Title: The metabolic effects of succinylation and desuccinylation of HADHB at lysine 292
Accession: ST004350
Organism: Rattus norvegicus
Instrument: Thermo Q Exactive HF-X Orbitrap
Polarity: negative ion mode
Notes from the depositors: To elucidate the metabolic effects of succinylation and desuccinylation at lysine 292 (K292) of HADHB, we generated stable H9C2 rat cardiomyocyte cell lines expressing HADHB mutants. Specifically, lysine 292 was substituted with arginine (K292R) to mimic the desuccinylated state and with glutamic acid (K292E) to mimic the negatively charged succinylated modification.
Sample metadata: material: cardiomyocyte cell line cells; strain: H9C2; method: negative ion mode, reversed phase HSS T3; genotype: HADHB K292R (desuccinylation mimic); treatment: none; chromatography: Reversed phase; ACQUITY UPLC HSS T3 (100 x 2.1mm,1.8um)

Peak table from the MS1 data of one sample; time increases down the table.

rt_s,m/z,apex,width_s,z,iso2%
45,464.7233,4.0e6,14,-,-
45,542.6320,3.8e6,12,-,-
45,390.7096,3.4e6,5,-,-
45,366.7782,3.0e6,10,-,-
45,598.6083,3.0e6,7,-,-
45,112.8951,2.9e6,7,-,-
45,502.6806,2.8e6,11,-,-
45,523.6338,2.8e6,10,-,-
45,575.5994,2.5e6,7,-,-
45,407.7163,2.1e6,10,-,-
45,580.6431,2.1e6,11,-,-
45,690.5186,1.8e6,3,-,-
45,357.8383,1.7e6,4,-,-
45,450.6635,1.6e6,4,-,-
45,170.8543,1.5e6,4,-,-
45,464.6888,1.4e6,12,-,-
45,370.7725,1.3e6,13,-,-
46,485.6663,5.9e6,5,-,-
46,506.6246,5.8e6,5,-,-
46,518.6033,5.1e6,5,-,-
46,368.7531,5.0e6,13,-,-
46,508.6679,4.5e6,6,-,-
46,522.6383,4.3e6,4,-,-
46,493.6511,4.2e6,4,-,-
46,346.7742,4.1e6,7,-,-
46,498.6398,4.0e6,4,-,-
46,396.7310,3.6e6,7,-,-
46,566.5819,3.6e6,4,-,-
46,552.6069,3.4e6,4,-,-
46,367.7519,3.4e6,5,-,-
46,286.8188,3.4e6,8,-,-
46,790.4286,3.2e6,4,-,-
46,406.7308,3.0e6,8,-,-
46,348.7711,2.9e6,5,-,-
46,440.7183,2.9e6,15,-,-
46,456.6547,2.8e6,4,-,-
46,646.5682,2.8e6,7,-,-
46,604.5881,2.8e6,13,-,-
46,353.0087,2.7e6,4,-,-
46,492.6538,2.6e6,5,-,-
46,557.6333,2.6e6,13,-,-
46,508.6248,2.5e6,12,-,-
46,398.7537,2.0e6,10,-,-
46,691.5229,1.8e6,4,-,-
46,580.5981,1.6e6,8,-,-
46,816.4619,1.6e6,6,-,-
46,238.0940,1.5e6,5,-,-
47,446.7166,5.8e6,13,-,-
47,392.7549,5.5e6,6,-,-
47,618.5495,5.4e6,7,-,-
47,448.6685,5.4e6,4,-,-
47,543.6240,5.4e6,5,-,-
47,556.5943,5.0e6,5,-,-
47,404.7330,4.9e6,5,-,-
47,399.7262,4.9e6,7,-,-
47,448.7144,4.7e6,13,-,-
47,369.7476,4.3e6,6,-,-
47,494.6525,4.2e6,5,-,-
47,551.6111,3.6e6,5,-,-
47,225.9857,3.5e6,8,-,-
47,444.7206,3.4e6,6,-,-
47,502.6745,3.1e6,7,-,-
47,546.6244,2.9e6,7,-,-
47,288.8161,2.8e6,9,-,-
47,488.6636,2.7e6,11,-,-
47,564.6252,2.7e6,13,-,-
47,405.7163,2.7e6,4,-,-
47,760.4845,2.6e6,11,-,-
47,119.9458,2.5e6,3,-,-
47,400.7223,2.4e6,12,-,-
47,344.7778,2.4e6,7,-,-
47,778.4591,2.4e6,12,-,-
47,398.6951,2.2e6,6,-,-
47,429.7029,2.2e6,6,-,-
47,556.6380,2.1e6,4,-,-
47,102.0550,2.0e6,5,-,-
47,464.6409,1.9e6,4,-,-
47,454.6895,1.8e6,4,-,-
47,474.6890,1.7e6,6,-,-
47,614.5971,1.5e6,4,-,-
47,92.9338,6.0e6,4,-,-
47,191.0185,5.0e6,3,-,-
47,139.9837,3.4e6,4,-,-
47,611.1440,3.1e6,3,-,-
47,499.6754,2.9e6,4,-,-
47,206.0012,2.4e6,7,-,-
48,185.9928,6.0e6,3,-,-
48,414.7341,3.3e6,13,-,-
48,176.0088,3.1e6,7,-,-
48,328.0590,2.9e6,3,-,-
48,302.0653,2.8e6,3,-,-
48,134.0462,2.7e6,4,-,-
48,450.7104,2.6e6,15,-,-
48,187.9901,1.9e6,3,-,-
48,78.9610,1.6e6,6,-,-
48,229.0476,1.3e6,3,-,-
48,129.0183,1.1e6,4,-,-
49,432.8067,4.9e6,5,-,-
49,406.7642,4.5e6,14,-,-
49,306.8218,3.8e6,13,-,-
49,296.8385,3.7e6,14,-,-
49,137.1301,3.4e6,5,-,-
49,379.7406,3.0e6,12,-,-
49,374.8283,2.8e6,6,-,-
49,318.8671,2.7e6,7,-,-
49,209.0209,2.7e6,3,-,-
49,226.0052,2.1e6,3,-,-
49,180.0659,1.5e6,4,-,-
49,75.0078,1.4e6,10,-,-
49,280.9781,4.9e6,4,-,-
49,130.0863,4.9e6,5,-,-
49,318.8854,4.3e6,4,-,-
49,430.8096,4.1e6,5,-,-
49,396.8943,4.0e6,4,-,-
49,260.9763,3.4e6,7,-,-
49,550.7157,3.2e6,9,-,-
49,434.8048,3.1e6,7,-,-
49,310.8168,2.6e6,9,-,-
49,376.8465,2.5e6,7,-,-
49,376.8260,2.5e6,9,-,-
49,488.7659,2.4e6,5,-,-
49,250.8423,1.7e6,14,-,-
49,318.9348,1.6e6,11,-,-
49,540.6508,1.5e6,7,-,-
49,298.9304,1.1e6,10,-,-
50,200.9723,4.3e6,4,-,-
50,338.9366,4.1e6,5,-,-
50,548.7238,3.6e6,10,-,-
50,171.0266,3.6e6,5,-,-
50,340.9357,3.5e6,4,-,-
50,492.7581,3.2e6,5,-,-
50,608.6798,3.1e6,9,-,-
50,260.9108,2.5e6,6,-,-
50,480.6967,2.2e6,6,-,-
50,522.6832,2.1e6,13,-,-
50,454.8529,1.7e6,3,-,-
50,546.7273,1.6e6,7,-,-
50,332.8637,1.6e6,4,-,-
50,630.7248,1.5e6,5,-,-
50,422.7385,1.3e6,13,-,-
50,558.6313,1.1e6,7,-,-
50,126.9988,1.1e6,8,-,-
51,316.8714,5.4e6,7,-,-
51,148.9789,4.6e6,6,-,-
51,490.7652,4.5e6,7,-,-
51,92.9338,3.6e6,3,-,-
51,434.7828,2.1e6,8,-,-
51,424.7384,1.8e6,7,-,-
51,616.5482,1.7e6,4,-,-
51,204.9406,1.5e6,4,-,-
51,476.6859,1.3e6,6,-,-
51,262.8998,1.2e6,4,-,-
52,508.7171,3.3e6,13,-,-
52,606.6841,3.2e6,10,-,-
52,125.0000,2.9e6,10,-,-
52,601.5831,2.3e6,4,-,-
52,474.7378,2.1e6,10,-,-
52,409.7163,2.1e6,8,-,-
52,455.6877,2.1e6,5,-,-
52,630.5633,2.1e6,4,-,-
52,622.5409,1.5e6,4,-,-
52,406.7153,1.5e6,6,-,-
52,566.6760,1.3e6,5,-,-
52,509.6669,1.2e6,4,-,-
52,582.6392,4.7e6,8,-,-
52,96.9865,4.1e6,20,-,-
52,632.5654,2.5e6,7,-,-
52,820.4586,2.4e6,9,-,-
52,585.6165,2.3e6,3,-,-
52,661.5432,2.1e6,10,-,-
52,482.6944,2.0e6,12,-,-
52,562.6357,1.9e6,11,-,-
52,527.9698,1.9e6,17,-,-
52,574.6074,1.9e6,6,-,-
52,690.5186,1.8e6,5,-,-
52,495.6540,1.8e6,6,-,-
52,812.3948,1.7e6,4,-,-
52,609.5738,1.4e6,6,-,-
53,529.6539,2.3e6,4,-,-
53,673.5498,2.0e6,5,-,-
53,566.6833,1.9e6,7,-,-
53,351.7605,1.5e6,7,-,-
53,118.9630,1.2e6,6,-,-
53,477.6849,1.1e6,4,-,-
54,117.0180,2.7e6,7,-,-
54,530.7024,2.6e6,15,-,-
54,510.7185,1.3e6,5,-,-
54,447.7068,1.2e6,10,-,-
55,720.5052,2.0e6,7,-,-
55,631.5674,1.7e6,5,-,-
57,280.9780,5.6e6,2,-,-
57,338.9364,5.4e6,2,-,-
57,114.0552,5.2e6,4,-,-
57,255.2319,4.9e6,4,-,-
57,101.0232,4.6e6,12,-,-
57,142.0193,4.1e6,2,-,-
57,179.0548,3.5e6,4,-,-
57,171.1015,2.6e6,10,-,-
57,103.0389,1.8e6,5,-,-
57,113.0234,1.6e6,7,-,-
